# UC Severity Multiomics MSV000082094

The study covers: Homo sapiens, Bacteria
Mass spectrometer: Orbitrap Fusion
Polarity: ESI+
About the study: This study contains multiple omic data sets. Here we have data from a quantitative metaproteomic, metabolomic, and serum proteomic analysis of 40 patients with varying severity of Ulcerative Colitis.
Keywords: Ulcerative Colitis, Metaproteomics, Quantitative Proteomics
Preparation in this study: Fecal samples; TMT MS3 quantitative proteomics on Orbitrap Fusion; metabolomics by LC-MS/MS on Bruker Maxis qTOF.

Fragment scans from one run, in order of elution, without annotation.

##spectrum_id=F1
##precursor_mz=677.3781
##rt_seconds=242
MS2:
89.063; 155
133.086; 999
155.068; 357
177.110; 619
199.094; 159
217.104; 213
221.136; 205
239.146; 261
243.122; 272
261.129; 207
283.177; 174
305.154; 247
393.205; 273
419.218; 194
438.236; 191
463.242; 166
481.256; 184
677.368; 223
//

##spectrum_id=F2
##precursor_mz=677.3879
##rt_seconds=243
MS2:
89.057; 176
113.058; 211
133.086; 999
137.057; 178
177.112; 549
195.125; 132
199.096; 234
215.136; 121
221.137; 123
261.123; 130
283.173; 163
287.145; 119
305.156; 177
327.200; 170
349.185; 210
387.135; 121
415.252; 177
437.232; 125
//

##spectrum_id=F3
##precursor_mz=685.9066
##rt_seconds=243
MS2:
99.043; 110
133.085; 999
151.099; 96
155.071; 87
177.112; 354
195.122; 104
199.095; 89
219.119; 98
221.135; 105
239.148; 117
243.118; 98
283.175; 117
327.197; 100
375.197; 118
387.132; 271
415.251; 139
432.273; 89
463.242; 105
//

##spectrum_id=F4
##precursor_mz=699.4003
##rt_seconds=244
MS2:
89.060; 211
131.072; 155
133.085; 999
134.088; 122
177.112; 443
199.097; 241
221.138; 170
239.147; 337
243.118; 124
261.130; 114
283.175; 177
305.155; 140
327.200; 121
371.224; 151
387.144; 191
393.208; 168
481.261; 149
569.306; 125
//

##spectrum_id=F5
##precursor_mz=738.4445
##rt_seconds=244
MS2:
131.072; 176
133.086; 999
177.111; 558
221.138; 266
239.145; 295
261.134; 167
265.162; 224
274.094; 181
283.175; 182
287.150; 132
289.151; 155
331.175; 168
371.224; 145
393.212; 136
415.253; 275
461.267; 140
481.257; 149
525.277; 195
//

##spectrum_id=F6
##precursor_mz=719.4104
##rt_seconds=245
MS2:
89.059; 168
133.086; 999
177.111; 539
195.118; 113
199.093; 132
221.137; 184
239.147; 166
243.120; 192
265.159; 125
287.147; 237
327.199; 257
331.178; 180
349.184; 123
376.210; 119
415.247; 149
419.225; 124
459.270; 130
481.259; 114
//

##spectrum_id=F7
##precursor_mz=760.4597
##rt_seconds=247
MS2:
89.060; 218
133.086; 999
134.089; 157
155.068; 158
175.102; 93
177.113; 538
205.107; 84
221.139; 127
239.143; 100
243.119; 99
283.175; 164
303.169; 126
305.154; 110
331.173; 87
371.225; 214
375.205; 125
419.221; 93
503.316; 89
//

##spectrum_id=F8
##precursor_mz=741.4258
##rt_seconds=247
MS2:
89.059; 233
95.048; 119
131.070; 171
133.084; 999
177.110; 861
195.121; 186
199.093; 230
219.122; 144
221.137; 464
239.150; 186
283.171; 154
287.147; 172
327.203; 191
331.176; 210
371.219; 162
459.274; 123
481.262; 112
525.281; 157
//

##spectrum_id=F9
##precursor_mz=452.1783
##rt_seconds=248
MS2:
136.076; 37
166.083; 62
197.105; 108
252.089; 54
255.110; 220
256.117; 74
257.089; 63
283.106; 119
284.110; 74
294.097; 35
311.101; 999
312.107; 937
313.114; 144
329.111; 685
330.118; 959
331.122; 139
434.175; 47
436.186; 40
//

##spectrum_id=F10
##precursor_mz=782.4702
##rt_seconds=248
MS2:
87.046; 146
89.060; 253
133.085; 999
137.059; 205
155.067; 145
175.097; 157
177.111; 500
221.139; 110
229.153; 100
283.172; 164
287.151; 109
309.195; 117
344.235; 104
371.226; 152
393.232; 119
463.254; 146
569.319; 123
763.431; 106
//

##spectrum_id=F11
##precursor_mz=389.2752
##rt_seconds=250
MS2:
83.051; 102
113.058; 111
119.035; 87
144.136; 175
149.134; 87
158.116; 473
178.033; 999
178.092; 79
179.036; 241
185.093; 102
186.151; 237
201.160; 84
207.056; 100
229.090; 80
235.170; 83
296.076; 95
321.117; 80
387.191; 100
//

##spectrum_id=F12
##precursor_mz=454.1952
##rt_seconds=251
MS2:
150.089; 57
166.090; 195
178.028; 92
180.099; 64
197.106; 62
255.111; 315
257.096; 67
283.108; 66
284.111; 58
311.101; 723
312.108; 999
313.112; 287
329.110; 994
330.120; 865
331.131; 133
349.048; 75
350.045; 59
434.170; 60
//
